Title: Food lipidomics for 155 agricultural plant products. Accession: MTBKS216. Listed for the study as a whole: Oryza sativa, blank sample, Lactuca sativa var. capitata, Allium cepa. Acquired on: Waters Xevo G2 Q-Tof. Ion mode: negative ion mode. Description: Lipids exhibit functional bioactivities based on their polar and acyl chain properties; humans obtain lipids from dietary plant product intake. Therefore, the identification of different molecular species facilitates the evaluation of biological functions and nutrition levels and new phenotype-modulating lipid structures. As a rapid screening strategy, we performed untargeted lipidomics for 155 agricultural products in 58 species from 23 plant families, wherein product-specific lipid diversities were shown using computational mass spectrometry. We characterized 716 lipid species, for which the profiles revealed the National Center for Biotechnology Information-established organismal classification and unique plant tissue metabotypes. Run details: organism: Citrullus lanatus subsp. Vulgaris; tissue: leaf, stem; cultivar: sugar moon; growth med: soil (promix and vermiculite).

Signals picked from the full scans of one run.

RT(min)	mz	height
6.43	853.6402	6.0e2
6.43	722.6619	5.7e2
6.43	199.8068	4.8e2
6.43	730.6339	4.4e2
6.44	723.6847	2.6e2
6.44	1083.7579	2.5e2
6.45	882.6566	4.9e2
6.45	1104.7235	2.3e2
6.45	729.6398	4.7e2
6.45	692.6571	3.7e2
6.45	124.0531	2.6e2
6.46	769.6813	7.0e2
6.46	759.6427	5.4e2
6.46	142.8827	2.7e2
6.46	939.5208	2.5e2
6.47	180.8435	5.1e2
6.48	938.5337	4.6e2
6.48	123.0556	2.9e2
6.49	873.6767	2.3e2
6.49	697.4881	2.2e2
6.49	1115.7829	5.6e2
6.49	1127.7736	4.8e2
6.49	1117.7634	4.5e2
6.49	1144.7559	3.7e2
6.50	1105.7713	3.6e2
6.50	691.4330	3.4e2
6.50	867.6667	4.4e2
6.50	1031.7959	4.1e2
6.50	109.0431	6.8e2
6.50	107.0232	2.0e2
6.51	299.2009	6.4e2
6.51	549.5223	3.9e2
6.51	876.6689	3.4e2
6.51	1443.9158	3.7e2
6.52	875.6492	4.2e2
6.52	940.6485	1.9e2
6.53	1444.9435	5.0e2
6.53	887.6901	4.1e2
6.53	1005.7646	4.0e2
6.53	160.0512	3.1e2
